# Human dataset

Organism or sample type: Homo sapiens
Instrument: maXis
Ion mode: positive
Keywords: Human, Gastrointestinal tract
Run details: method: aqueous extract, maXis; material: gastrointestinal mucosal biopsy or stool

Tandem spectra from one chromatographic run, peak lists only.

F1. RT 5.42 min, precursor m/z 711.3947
{"peaks": [[227.173, 100], [129.101, 76], [199.178, 60], [326.243, 51], [110.071, 37], [136.074, 35], [159.088, 30], [358.158, 24], [120.079, 22], [312.230, 22], [256.145, 22], [441.724, 20], [329.142, 19], [322.183, 18], [233.162, 18], [317.218, 18], [215.135, 17], [228.177, 17]]}

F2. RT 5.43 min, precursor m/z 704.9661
{"peaks": [[129.101, 100], [260.107, 59], [136.075, 53], [187.143, 50], [104.053, 50], [110.072, 45], [185.092, 37], [195.111, 29], [373.181, 28], [181.095, 28], [169.132, 27], [251.156, 27], [668.902, 27], [475.760, 26], [223.153, 25], [149.073, 24], [243.129, 23], [469.205, 22]]}

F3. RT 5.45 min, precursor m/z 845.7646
{"peaks": [[260.105, 100], [129.101, 60], [187.144, 56], [229.118, 35], [201.122, 34], [796.991, 34], [151.068, 33], [667.380, 32], [733.459, 32], [104.054, 32], [300.126, 31], [240.130, 31], [215.137, 30], [576.323, 30], [622.029, 30], [186.124, 29], [200.143, 29], [261.109, 29]]}

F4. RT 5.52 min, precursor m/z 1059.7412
{"peaks": [[593.317, 100], [143.115, 82], [129.101, 81], [593.815, 77], [173.126, 68], [594.319, 52], [358.169, 48], [677.370, 48], [211.105, 39], [513.312, 39], [691.401, 38], [396.223, 38], [616.313, 38], [678.366, 37], [201.124, 37], [471.250, 36], [669.381, 36], [691.890, 35]]}

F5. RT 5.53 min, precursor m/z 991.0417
{"peaks": [[593.315, 100], [129.102, 59], [593.817, 45], [358.168, 44], [173.128, 43], [513.305, 32], [471.257, 31], [616.310, 27], [110.072, 24], [314.097, 24], [691.871, 24], [228.131, 23], [715.371, 23], [415.240, 22], [677.378, 22], [143.117, 22], [187.108, 22], [594.311, 21]]}

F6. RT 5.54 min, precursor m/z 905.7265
{"peaks": [[129.102, 100], [136.075, 55], [159.092, 54], [110.072, 30], [500.309, 29], [501.246, 28], [358.158, 27], [591.312, 27], [480.281, 23], [469.185, 22], [130.069, 22], [797.419, 22], [240.105, 22], [101.071, 21], [420.225, 21], [622.025, 21], [129.063, 21], [890.456, 21]]}

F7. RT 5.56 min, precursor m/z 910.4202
{"peaks": [[136.075, 100], [226.155, 55], [129.102, 48], [110.070, 39], [201.121, 36], [159.091, 33], [130.065, 33], [204.130, 27], [217.083, 26], [339.256, 24], [169.135, 23], [235.141, 23], [582.323, 23], [240.099, 22], [186.120, 22], [299.141, 22], [214.088, 20], [216.143, 20]]}

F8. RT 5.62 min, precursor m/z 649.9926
{"peaks": [[129.101, 100], [136.074, 38], [260.103, 34], [189.087, 29], [120.080, 29], [101.070, 28], [223.156, 28], [199.071, 27], [560.871, 25], [187.142, 24], [529.286, 24], [257.169, 23], [253.169, 23], [373.180, 22], [239.155, 22], [470.229, 22], [300.108, 22], [201.125, 21]]}

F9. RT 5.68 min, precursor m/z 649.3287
{"peaks": [[129.102, 100], [187.144, 65], [110.070, 58], [228.168, 40], [226.083, 38], [102.054, 38], [120.079, 38], [260.198, 37], [149.075, 35], [260.105, 34], [136.075, 33], [211.115, 32], [217.085, 30], [373.191, 30], [203.073, 29], [372.175, 28], [280.138, 27], [514.247, 27]]}

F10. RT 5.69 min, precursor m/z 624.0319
{"peaks": [[622.029, 100], [540.005, 14], [477.989, 5], [558.016, 5], [455.987, 4], [393.969, 3], [624.032, 3], [415.971, 3], [541.012, 3], [475.993, 2], [413.976, 2], [331.954, 2], [333.949, 1], [289.941, 1], [395.967, 1]]}

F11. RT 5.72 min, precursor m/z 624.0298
{"peaks": [[622.029, 100], [540.006, 16], [477.988, 5], [558.018, 5], [393.972, 4], [475.992, 3], [624.033, 3], [455.984, 3], [413.977, 2], [415.974, 2], [331.954, 2], [351.960, 2], [541.006, 2], [457.982, 1], [353.957, 1], [559.019, 1]]}

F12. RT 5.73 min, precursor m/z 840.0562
{"peaks": [[136.076, 100], [159.088, 44], [649.366, 31], [217.081, 30], [183.113, 29], [189.092, 28], [298.138, 27], [681.863, 26], [132.077, 26], [129.102, 25], [657.328, 25], [238.125, 22], [130.107, 22], [668.319, 22], [186.123, 21], [187.143, 21], [301.142, 21], [229.107, 21]]}
